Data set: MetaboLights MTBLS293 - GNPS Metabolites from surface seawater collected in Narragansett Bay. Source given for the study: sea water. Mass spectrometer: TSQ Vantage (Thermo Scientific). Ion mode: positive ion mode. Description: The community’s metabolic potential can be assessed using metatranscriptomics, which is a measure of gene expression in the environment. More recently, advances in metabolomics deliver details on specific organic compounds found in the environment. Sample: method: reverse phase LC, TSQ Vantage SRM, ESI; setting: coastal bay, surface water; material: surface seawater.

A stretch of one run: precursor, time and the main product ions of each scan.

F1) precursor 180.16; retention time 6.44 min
mz <- c(180.10, 170.59, 168.21, 162.88, 161.96, 152.98, 152.12, 147.40, 138.98, 138.17, 135.18, 134.08, 120.96, 118.11, 111.06, 104.03, 98.09, 87.98)
intensity <- c(52, 13, 8, 68, 100, 11, 51, 12, 9, 22, 14, 16, 15, 8, 8, 6, 7, 28)

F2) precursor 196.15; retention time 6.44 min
mz <- c(196.16, 187.08, 179.10, 177.99, 167.93, 160.99, 154.86, 153.84, 153.14, 151.04, 149.78, 139.13, 137.99, 135.00, 133.02, 104.85, 95.04, 80.87)
intensity <- c(30, 9, 37, 30, 15, 67, 100, 12, 13, 12, 14, 10, 10, 11, 13, 7, 9, 8)

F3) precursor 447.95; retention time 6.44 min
mz <- c(438.81, 432.16, 430.78, 430.16, 428.92, 412.01, 407.18, 402.90, 384.39, 370.31, 347.82, 335.08, 329.40, 317.08, 312.95, 269.17, 247.40, 140.95)
intensity <- c(44, 18, 27, 100, 18, 39, 34, 56, 30, 62, 26, 22, 36, 28, 29, 32, 35, 22)

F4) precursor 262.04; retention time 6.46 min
mz <- c(261.98, 247.19, 245.05, 244.14, 243.11, 238.50, 231.85, 226.06, 220.91, 219.91, 219.13, 217.22, 203.22, 183.97, 176.08, 133.09, 132.16, 86.05)
intensity <- c(25, 11, 23, 56, 22, 13, 19, 22, 98, 68, 41, 9, 9, 7, 11, 18, 100, 20)

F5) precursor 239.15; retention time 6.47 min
mz <- c(239.20, 230.28, 222.11, 220.98, 202.94, 198.00, 197.00, 189.32, 181.67, 178.14, 177.42, 163.01, 161.16, 151.16, 135.26, 132.98, 88.95, 87.92)
intensity <- c(7, 8, 18, 100, 17, 23, 42, 9, 5, 9, 10, 33, 9, 11, 5, 77, 23, 9)

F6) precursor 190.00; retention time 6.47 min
mz <- c(190.23, 180.79, 173.02, 172.00, 171.23, 169.62, 166.91, 161.16, 154.33, 148.92, 148.14, 145.00, 134.04, 130.79, 126.95, 98.16, 82.00, 58.51)
intensity <- c(7, 20, 17, 17, 7, 3, 5, 8, 3, 100, 9, 7, 2, 5, 2, 3, 3, 3)

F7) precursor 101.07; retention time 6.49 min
mz <- c(83.87, 82.90, 74.06, 72.99, 59.90, 58.83, 58.04)
intensity <- c(20, 42, 12, 13, 100, 44, 5)

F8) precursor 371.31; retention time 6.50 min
mz <- c(364.88, 356.68, 355.16, 354.25, 352.78, 338.60, 318.06, 301.33, 282.11, 281.12, 258.90, 241.48, 240.78, 232.20, 218.11, 147.02, 128.91, 111.02)
intensity <- c(7, 5, 7, 12, 6, 11, 5, 4, 7, 5, 100, 10, 17, 3, 5, 27, 46, 14)

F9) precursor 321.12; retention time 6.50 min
mz <- c(304.02, 303.12, 292.17, 290.81, 284.91, 279.31, 275.09, 260.95, 256.07, 248.90, 247.75, 237.26, 233.18, 207.03, 201.12, 155.98, 148.96, 112.85)
intensity <- c(5, 100, 4, 5, 17, 22, 22, 48, 6, 5, 4, 12, 5, 6, 5, 18, 10, 6)

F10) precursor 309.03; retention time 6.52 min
mz <- c(299.56, 296.49, 291.09, 290.08, 282.01, 280.76, 277.24, 274.01, 273.01, 267.81, 263.02, 253.71, 248.93, 237.04, 214.33, 202.08, 166.92, 166.16)
intensity <- c(33, 6, 94, 23, 19, 25, 13, 8, 26, 100, 96, 11, 21, 6, 10, 6, 8, 11)

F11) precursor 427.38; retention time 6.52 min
mz <- c(421.58, 418.72, 409.17, 405.04, 390.92, 337.08, 310.28, 286.98, 279.04, 269.01, 250.86, 230.24, 216.03, 202.99, 201.09, 129.00)
intensity <- c(9, 10, 11, 5, 3, 4, 6, 45, 2, 100, 7, 3, 2, 3, 3, 14)

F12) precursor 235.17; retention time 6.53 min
mz <- c(235.28, 218.20, 216.97, 211.89, 207.19, 193.91, 192.98, 189.03, 179.02, 175.10, 162.90, 153.00, 145.02, 123.04, 100.84, 73.03)
intensity <- c(10, 8, 22, 9, 3, 79, 19, 8, 100, 2, 4, 3, 2, 4, 4, 4)

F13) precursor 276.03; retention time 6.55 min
mz <- c(276.18, 259.00, 258.00, 256.34, 244.11, 234.73, 232.81, 231.29, 229.18, 222.26, 217.11, 212.96, 197.06, 188.29, 172.84, 167.78, 161.12, 136.00)
intensity <- c(5, 17, 17, 27, 4, 100, 6, 17, 5, 8, 8, 4, 10, 10, 6, 4, 4, 6)

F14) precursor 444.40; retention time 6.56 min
mz <- c(428.56, 427.15, 413.88, 408.95, 408.37, 407.69, 403.73, 402.64, 399.20, 398.36, 397.72, 384.94, 336.89, 329.30, 315.09, 313.24, 307.88, 306.78)
intensity <- c(12, 100, 12, 26, 7, 21, 7, 16, 3, 3, 10, 7, 18, 9, 8, 8, 3, 6)

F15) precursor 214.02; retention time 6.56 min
mz <- c(214.10, 197.01, 196.03, 195.09, 172.94, 171.40, 170.09, 167.93, 166.75, 163.07, 158.03, 157.05, 140.12, 136.07, 114.96, 95.01, 88.08, 69.92)
intensity <- c(35, 9, 83, 10, 100, 8, 6, 47, 5, 12, 97, 10, 5, 7, 5, 9, 20, 7)

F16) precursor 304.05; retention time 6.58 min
mz <- c(304.14, 294.92, 286.85, 286.21, 280.72, 275.82, 272.20, 269.25, 262.96, 259.04, 258.28, 257.33, 248.03, 228.25, 222.81, 199.16, 185.15, 159.95)
intensity <- c(53, 24, 15, 33, 12, 9, 13, 19, 100, 22, 8, 17, 11, 8, 12, 18, 30, 8)

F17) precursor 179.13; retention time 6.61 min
mz <- c(179.00, 170.15, 164.06, 162.25, 160.92, 159.09, 152.20, 150.97, 137.86, 137.01, 134.91, 133.32, 121.08, 117.03, 103.09, 88.94, 87.87, 59.10)
intensity <- c(54, 7, 6, 13, 95, 7, 17, 23, 47, 66, 6, 12, 25, 40, 100, 9, 6, 14)

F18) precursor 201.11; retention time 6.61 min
mz <- c(201.10, 192.13, 184.08, 183.09, 173.08, 169.17, 164.87, 159.93, 156.07, 155.05, 130.16, 128.86, 109.18, 106.96, 99.15, 95.00, 82.95, 80.91)
intensity <- c(67, 18, 16, 100, 18, 8, 9, 80, 20, 12, 7, 49, 9, 8, 9, 17, 7, 8)

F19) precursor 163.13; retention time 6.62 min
mz <- c(163.01, 146.12, 144.94, 138.86, 133.07, 121.87, 120.91, 119.87, 117.02, 107.09, 90.85, 88.88, 72.98)
intensity <- c(9, 2, 5, 9, 2, 15, 100, 7, 4, 10, 17, 2, 5)

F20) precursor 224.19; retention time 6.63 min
mz <- c(224.26, 214.11, 209.24, 207.07, 206.00, 182.81, 181.91, 179.05, 177.99, 177.12, 165.09, 120.89, 118.96, 96.98, 76.91)
intensity <- c(9, 3, 2, 22, 7, 34, 8, 100, 43, 3, 40, 7, 2, 2, 4)

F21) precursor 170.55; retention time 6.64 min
mz <- c(154.16, 152.99, 151.92, 149.85, 143.18, 135.02, 129.80, 129.05, 124.12, 111.78, 110.99, 97.94, 88.91, 71.91)
intensity <- c(4, 10, 11, 4, 3, 3, 3, 4, 4, 3, 5, 4, 100, 12)

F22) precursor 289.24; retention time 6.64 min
mz <- c(289.17, 280.57, 272.16, 271.20, 270.69, 259.08, 247.85, 246.30, 235.48, 231.14, 220.95, 217.05, 195.13, 171.18, 164.24, 160.83, 158.85, 144.94)
intensity <- c(82, 17, 79, 100, 36, 33, 94, 8, 34, 77, 92, 58, 45, 15, 12, 21, 38, 63)

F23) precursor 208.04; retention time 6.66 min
mz <- c(208.06, 191.06, 190.17, 189.67, 188.01, 184.97, 179.95, 179.01, 171.72, 166.97, 165.15, 164.04, 162.06, 161.34, 149.11, 147.12, 125.23, 124.43)
intensity <- c(17, 22, 29, 26, 5, 39, 19, 4, 5, 100, 4, 4, 6, 5, 40, 4, 7, 5)

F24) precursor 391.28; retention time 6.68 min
mz <- c(384.28, 374.87, 356.72, 351.98, 348.99, 347.26, 320.98, 319.20, 281.16, 279.94, 262.82, 261.11, 247.47, 168.13, 167.03, 151.05, 149.96, 149.00)
intensity <- c(22, 32, 22, 9, 18, 14, 20, 11, 54, 17, 13, 15, 19, 11, 8, 74, 100, 97)

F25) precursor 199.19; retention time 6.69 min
mz <- c(199.18, 190.09, 189.49, 182.13, 181.06, 163.15, 157.98, 135.09, 122.12, 114.05, 111.12, 108.07, 97.04, 93.94, 92.98, 83.96, 82.97, 82.03)
intensity <- c(70, 5, 12, 3, 22, 4, 100, 3, 4, 4, 8, 5, 7, 3, 3, 4, 4, 4)

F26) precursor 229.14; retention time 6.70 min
mz <- c(229.15, 211.08, 208.55, 206.10, 193.07, 187.97, 186.97, 183.17, 181.29, 170.93, 165.32, 146.90, 141.00, 135.15, 131.14, 128.98, 123.10, 110.97)
intensity <- c(6, 100, 5, 6, 16, 39, 17, 3, 4, 6, 4, 42, 5, 5, 4, 32, 9, 6)

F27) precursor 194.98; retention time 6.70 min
mz <- c(195.01, 177.06, 167.05, 166.21, 159.07, 153.86, 152.91, 150.98, 149.13, 138.02, 136.12, 135.00, 133.07, 88.89, 57.93)
intensity <- c(6, 14, 2, 4, 2, 100, 4, 2, 5, 8, 2, 17, 8, 7, 3)

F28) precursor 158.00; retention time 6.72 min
mz <- c(157.99, 141.00, 139.97, 137.51, 136.96, 116.84, 113.84, 106.92, 102.00)
intensity <- c(35, 2, 4, 2, 2, 100, 3, 35, 7)

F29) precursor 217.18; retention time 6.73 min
mz <- c(217.08, 208.58, 199.10, 188.98, 184.88, 175.92, 175.02, 173.18, 171.00, 157.09, 155.05, 145.14, 127.06, 111.07, 109.12, 98.97, 83.01, 72.99)
intensity <- c(42, 14, 100, 27, 13, 38, 51, 23, 46, 48, 56, 16, 44, 18, 12, 11, 11, 22)

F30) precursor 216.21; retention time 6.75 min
mz <- c(216.17, 204.65, 199.08, 198.13, 195.29, 192.48, 189.19, 188.03, 180.04, 174.88, 173.88, 172.10, 171.07, 170.12, 145.20, 143.96, 134.09, 131.00)
intensity <- c(23, 15, 61, 52, 5, 7, 5, 4, 3, 100, 3, 5, 32, 4, 5, 4, 9, 10)

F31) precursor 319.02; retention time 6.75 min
mz <- c(313.32, 310.16, 302.16, 301.16, 284.18, 280.98, 277.90, 277.16, 273.09, 256.15, 240.81, 237.17, 234.27, 224.07, 204.97, 201.03, 190.83, 188.18)
intensity <- c(16, 17, 100, 82, 8, 27, 45, 7, 34, 6, 5, 5, 8, 9, 29, 5, 6, 5)

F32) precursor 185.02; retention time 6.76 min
mz <- c(175.77, 172.75, 168.05, 167.02, 164.57, 161.93, 158.11, 149.07, 143.88, 142.96, 140.89, 139.99, 135.16, 133.07, 124.96, 122.88, 120.98, 112.99)
intensity <- c(3, 6, 15, 67, 4, 5, 3, 12, 100, 6, 45, 3, 6, 3, 6, 4, 8, 6)

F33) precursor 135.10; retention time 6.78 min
mz <- c(116.96, 106.90, 88.92, 72.86)
intensity <- c(65, 3, 100, 55)

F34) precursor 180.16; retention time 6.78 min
mz <- c(180.02, 170.33, 168.38, 165.08, 163.13, 162.13, 159.27, 152.09, 139.37, 138.80, 137.14, 124.15, 119.94, 116.23, 95.17, 93.98, 89.74, 87.95)
intensity <- c(24, 12, 13, 24, 45, 29, 55, 100, 18, 38, 45, 9, 15, 10, 13, 16, 15, 24)

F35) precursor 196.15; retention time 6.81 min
mz <- c(196.03, 187.10, 183.30, 178.99, 178.03, 168.00, 161.11, 154.91, 153.97, 153.05, 151.07, 150.02, 149.15, 134.95, 121.05, 107.12, 95.06, 83.96)
intensity <- c(53, 8, 4, 68, 30, 12, 41, 100, 11, 8, 4, 11, 6, 4, 4, 4, 9, 6)

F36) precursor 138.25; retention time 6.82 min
mz <- c(137.96, 126.40, 125.67, 120.94, 120.06, 117.58, 117.04, 111.01, 110.03, 109.12, 97.86, 96.90, 95.92, 95.12, 82.04, 71.75, 69.81, 55.90)
intensity <- c(94, 59, 10, 87, 74, 21, 9, 58, 28, 7, 11, 100, 11, 15, 15, 10, 13, 6)

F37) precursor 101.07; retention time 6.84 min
mz <- c(83.95, 83.05, 73.75, 72.94, 72.04, 59.85, 58.89, 57.91, 56.93, 55.97)
intensity <- c(11, 24, 12, 12, 6, 100, 44, 2, 3, 4)

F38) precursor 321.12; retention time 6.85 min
mz <- c(311.90, 303.95, 303.01, 301.25, 299.27, 284.89, 280.18, 275.01, 260.94, 249.43, 237.10, 233.09, 209.30, 200.90, 190.88, 175.35, 171.15, 156.11)
intensity <- c(78, 10, 64, 12, 16, 75, 11, 59, 100, 13, 12, 9, 13, 10, 26, 11, 8, 45)

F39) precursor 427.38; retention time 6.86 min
mz <- c(427.52, 410.06, 409.00, 380.85, 371.15, 369.28, 368.27, 363.71, 314.00, 303.53, 301.17, 287.11, 269.07, 251.30, 250.74, 167.11, 149.21, 128.94)
intensity <- c(2, 4, 7, 4, 3, 2, 10, 7, 3, 6, 2, 44, 100, 7, 3, 3, 3, 30)

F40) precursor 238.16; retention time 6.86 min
mz <- c(237.88, 223.30, 221.07, 220.00, 215.05, 209.83, 201.82, 200.03, 196.83, 194.66, 193.08, 179.09, 175.19, 170.17, 128.03, 125.86, 88.07, 86.84)
intensity <- c(15, 7, 21, 32, 10, 12, 13, 24, 59, 9, 100, 12, 20, 11, 6, 3, 6, 6)

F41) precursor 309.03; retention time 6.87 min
mz <- c(291.11, 290.11, 285.95, 282.88, 280.66, 273.84, 267.91, 266.36, 263.00, 259.19, 255.96, 245.29, 229.16, 219.02, 207.28, 179.32, 134.96, 117.15)
intensity <- c(53, 5, 5, 17, 5, 18, 73, 3, 100, 4, 3, 11, 6, 8, 5, 8, 4, 7)

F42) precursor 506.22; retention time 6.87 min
mz <- c(496.82, 488.15, 465.24, 461.86, 458.14, 423.91, 388.97, 375.44, 372.99, 370.99, 359.20, 350.87, 327.12, 309.95, 297.92, 286.03, 258.32, 213.21)
intensity <- c(11, 100, 9, 18, 7, 7, 3, 7, 16, 10, 10, 7, 5, 6, 8, 47, 5, 5)

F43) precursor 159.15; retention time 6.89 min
mz <- c(159.08, 150.05, 147.02, 141.92, 140.88, 138.16, 131.26, 117.91, 116.82, 115.91, 114.93, 113.92, 106.82, 102.23, 96.83, 90.94, 71.96, 64.93)
intensity <- c(32, 4, 12, 5, 33, 40, 4, 47, 28, 11, 9, 100, 6, 7, 30, 12, 7, 5)

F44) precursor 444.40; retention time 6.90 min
mz <- c(434.72, 427.04, 426.10, 418.22, 405.97, 402.66, 399.12, 397.66, 397.02, 392.58, 382.97, 360.82, 355.25, 354.56, 338.72, 308.74, 263.24, 173.22)
intensity <- c(51, 100, 27, 64, 27, 28, 38, 30, 33, 25, 74, 18, 30, 45, 42, 20, 31, 32)

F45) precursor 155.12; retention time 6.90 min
mz <- c(154.98, 145.88, 138.08, 137.00, 134.38, 128.01, 127.12, 124.98, 113.95, 113.09, 112.00, 110.97, 108.92, 97.80, 97.07, 95.01, 84.22, 72.86)
intensity <- c(100, 12, 7, 44, 6, 4, 7, 7, 21, 7, 8, 10, 12, 4, 3, 12, 2, 62)

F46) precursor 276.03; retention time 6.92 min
mz <- c(276.23, 258.25, 252.24, 234.79, 233.08, 230.15, 225.16, 204.99, 197.08, 188.00, 186.91, 120.18, 99.06)
intensity <- c(3, 21, 2, 75, 2, 9, 3, 100, 3, 14, 2, 2, 3)

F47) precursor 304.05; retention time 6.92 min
mz <- c(287.06, 286.10, 280.70, 275.45, 264.68, 262.76, 259.22, 258.71, 258.19, 248.56, 242.31, 208.15, 191.07, 183.19, 179.04, 176.22, 119.09, 106.99)
intensity <- c(6, 10, 23, 14, 11, 100, 8, 4, 12, 12, 4, 7, 10, 25, 4, 8, 4, 8)

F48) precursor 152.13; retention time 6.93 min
mz <- c(152.08, 139.72, 135.00, 134.03, 131.22, 130.35, 125.08, 124.13, 123.18, 112.40, 110.93, 110.19, 108.88, 107.89, 97.14, 96.09, 90.08)
intensity <- c(16, 18, 100, 12, 68, 3, 6, 5, 3, 6, 20, 8, 3, 23, 3, 3, 5)

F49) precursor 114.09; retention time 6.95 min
mz <- c(114.00, 96.93, 95.99, 93.43, 86.04, 84.00, 78.92, 72.96, 71.98, 70.96, 68.96, 67.89)
intensity <- c(100, 15, 75, 12, 2, 4, 45, 15, 3, 4, 9, 4)

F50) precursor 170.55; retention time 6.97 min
mz <- c(153.00, 151.90, 149.95, 143.07, 129.95, 129.08, 128.00, 123.94, 111.97, 110.97, 109.14, 88.93, 71.94)
intensity <- c(6, 6, 4, 3, 5, 2, 3, 4, 3, 2, 2, 100, 16)

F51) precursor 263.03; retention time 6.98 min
mz <- c(245.04, 234.91, 221.93, 221.04, 216.98)
intensity <- c(11, 8, 10, 4, 100)

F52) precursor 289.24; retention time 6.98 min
mz <- c(289.07, 272.22, 271.27, 265.82, 252.91, 247.84, 246.78, 242.94, 233.29, 229.17, 225.12, 220.97, 217.10, 199.80, 175.21, 157.03, 151.09, 144.95)
intensity <- c(32, 19, 100, 20, 32, 76, 31, 38, 12, 57, 12, 49, 25, 29, 22, 26, 28, 46)

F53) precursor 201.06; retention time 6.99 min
mz <- c(201.11, 197.37, 192.05, 184.05, 182.91, 179.93, 159.98, 159.07, 158.17, 156.19, 154.81, 130.19, 128.91, 118.83, 114.08, 97.10, 83.06, 67.05)
intensity <- c(38, 14, 6, 9, 100, 11, 92, 16, 6, 14, 10, 11, 30, 7, 6, 6, 6, 7)

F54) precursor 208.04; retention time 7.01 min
mz <- c(207.98, 191.11, 189.94, 189.06, 184.84, 180.17, 177.98, 169.64, 166.88, 166.19, 165.20, 164.03, 150.13, 148.99, 148.17, 146.12, 121.90, 95.92)
intensity <- c(24, 39, 28, 11, 43, 5, 6, 7, 100, 17, 18, 9, 10, 23, 10, 7, 5, 5)

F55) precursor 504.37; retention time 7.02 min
mz <- c(495.01, 486.65, 486.05, 468.90, 462.45, 425.36, 420.12, 415.09, 411.22, 410.72, 391.00, 385.29, 384.65, 371.47, 340.21, 205.13, 191.39, 158.38)
intensity <- c(90, 100, 61, 23, 37, 17, 17, 38, 13, 42, 97, 22, 32, 43, 13, 19, 13, 38)

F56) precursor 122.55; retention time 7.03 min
mz <- c(112.95, 110.27, 104.98, 103.92, 102.07, 101.47, 95.01, 94.07, 89.92, 82.94, 82.13, 80.75, 80.02, 79.04, 76.93, 68.97, 67.95)
intensity <- c(35, 100, 68, 66, 28, 51, 75, 32, 7, 76, 12, 36, 28, 25, 29, 10, 19)

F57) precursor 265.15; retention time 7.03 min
mz <- c(247.05, 224.04, 223.40, 219.09, 209.00, 194.22, 192.05, 176.89, 171.15, 166.02)
intensity <- c(10, 9, 2, 28, 2, 3, 3, 2, 2, 100)

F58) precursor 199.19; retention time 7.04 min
mz <- c(199.15, 189.69, 180.97, 168.67, 157.97, 157.05, 156.36, 153.08, 112.08, 110.96, 98.00, 96.97, 96.05, 94.94, 84.00, 82.97, 80.95, 72.03)
intensity <- c(84, 43, 18, 5, 100, 6, 5, 4, 4, 11, 10, 6, 5, 4, 7, 6, 5, 5)

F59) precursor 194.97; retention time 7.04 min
mz <- c(194.96, 178.01, 177.06, 176.08, 167.03, 166.02, 159.04, 153.84, 152.96, 137.93, 136.03, 134.96, 132.98, 88.98, 58.05)
intensity <- c(5, 2, 14, 2, 3, 7, 3, 100, 6, 5, 2, 18, 9, 7, 3)

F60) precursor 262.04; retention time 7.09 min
mz <- c(245.14, 243.92, 243.03, 238.73, 234.23, 227.08, 220.86, 220.07, 219.08, 217.28, 215.99, 206.09, 202.99, 194.12, 179.21, 157.14, 151.22, 106.95)
intensity <- c(48, 12, 25, 25, 8, 11, 60, 100, 46, 5, 8, 7, 6, 11, 9, 10, 9, 7)

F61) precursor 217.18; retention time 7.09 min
mz <- c(217.17, 208.02, 200.02, 199.00, 198.09, 184.11, 175.96, 175.10, 173.16, 172.14, 170.98, 161.23, 154.97, 145.05, 129.11, 127.02, 110.93, 72.98)
intensity <- c(73, 51, 28, 97, 15, 23, 74, 53, 70, 48, 100, 23, 93, 55, 17, 91, 24, 54)

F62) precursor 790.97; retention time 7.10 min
mz <- c(791.30, 746.20, 732.79, 725.92, 719.25, 535.07, 416.32, 242.92)
intensity <- c(100, 33, 27, 38, 4, 46, 36, 6)

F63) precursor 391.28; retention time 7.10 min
mz <- c(374.90, 370.89, 365.51, 356.94, 347.12, 336.95, 320.29, 304.37, 301.35, 281.01, 280.28, 262.68, 260.81, 167.89, 167.17, 150.91, 149.99, 149.06)
intensity <- c(41, 22, 12, 47, 17, 15, 19, 11, 17, 42, 32, 12, 21, 15, 84, 20, 100, 67)

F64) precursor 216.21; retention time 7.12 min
mz <- c(216.10, 207.07, 198.91, 198.16, 195.49, 194.70, 192.94, 189.36, 188.78, 187.86, 184.93, 174.95, 174.12, 172.09, 171.05, 166.31, 156.09, 117.08)
intensity <- c(15, 9, 27, 28, 13, 6, 11, 17, 12, 6, 5, 100, 5, 9, 32, 6, 5, 6)

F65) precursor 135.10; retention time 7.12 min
mz <- c(123.47, 116.98, 114.43, 106.99, 88.90, 72.95)
intensity <- c(3, 58, 3, 3, 100, 46)

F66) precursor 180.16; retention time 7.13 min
mz <- c(180.27, 171.13, 165.03, 163.03, 162.02, 159.58, 152.20, 138.91, 138.08, 135.23, 134.63, 119.95, 117.98, 117.31, 115.88, 100.26, 98.03, 87.77)
intensity <- c(21, 22, 10, 39, 100, 34, 54, 36, 32, 11, 13, 18, 12, 11, 17, 18, 39, 31)

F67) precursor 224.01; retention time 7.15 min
mz <- c(224.29, 215.09, 207.20, 202.09, 196.39, 194.93, 182.86, 181.23, 179.08, 178.09, 176.96, 164.96, 164.00, 135.48, 121.09, 118.70, 93.04, 76.90)
intensity <- c(12, 9, 39, 5, 5, 5, 100, 7, 6, 58, 46, 65, 14, 4, 19, 5, 20, 6)

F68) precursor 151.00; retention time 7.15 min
mz <- c(151.02, 138.91, 138.28, 133.06, 130.47, 129.85, 122.95, 109.96, 107.02, 88.89)
intensity <- c(4, 35, 8, 18, 23, 100, 3, 25, 5, 27)

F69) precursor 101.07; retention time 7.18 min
mz <- c(88.86, 83.97, 82.96, 73.87, 73.00, 67.99, 59.86, 58.91, 57.94)
intensity <- c(3, 13, 21, 10, 9, 3, 100, 25, 2)

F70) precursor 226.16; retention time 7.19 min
mz <- c(226.14, 209.03, 208.15, 206.16, 190.27, 184.99, 184.03, 182.08, 148.98, 140.15, 131.07)
intensity <- c(45, 100, 6, 2, 3, 34, 3, 6, 2, 3, 2)

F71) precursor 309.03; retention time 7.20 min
mz <- c(292.05, 291.27, 290.34, 285.84, 281.05, 273.27, 272.40, 267.72, 266.91, 262.87, 252.98, 251.25, 230.07, 225.96, 208.17, 196.44, 183.19, 117.00)
intensity <- c(12, 55, 11, 9, 8, 6, 7, 30, 7, 100, 8, 5, 5, 8, 5, 5, 10, 5)

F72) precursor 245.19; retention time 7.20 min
mz <- c(245.18, 227.08, 204.38, 203.12, 199.04, 186.97, 177.09, 173.14, 132.11, 85.98)
intensity <- c(5, 15, 3, 2, 14, 9, 3, 3, 7, 100)

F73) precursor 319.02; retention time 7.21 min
mz <- c(319.38, 301.11, 286.62, 283.26, 281.03, 277.96, 277.20, 276.09, 274.97, 273.18, 235.21, 231.10, 204.99, 201.22, 191.05, 149.70, 128.13, 122.27)
intensity <- c(100, 62, 13, 12, 8, 41, 23, 9, 47, 23, 7, 34, 12, 23, 26, 5, 15, 6)

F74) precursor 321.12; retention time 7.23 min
mz <- c(321.37, 312.64, 303.07, 285.04, 279.89, 276.93, 274.93, 260.96, 255.18, 246.28, 236.08, 208.84, 203.06, 201.03, 158.85, 156.07, 149.08, 115.90)
intensity <- c(18, 27, 60, 48, 12, 15, 58, 100, 16, 18, 13, 9, 9, 13, 21, 94, 17, 10)
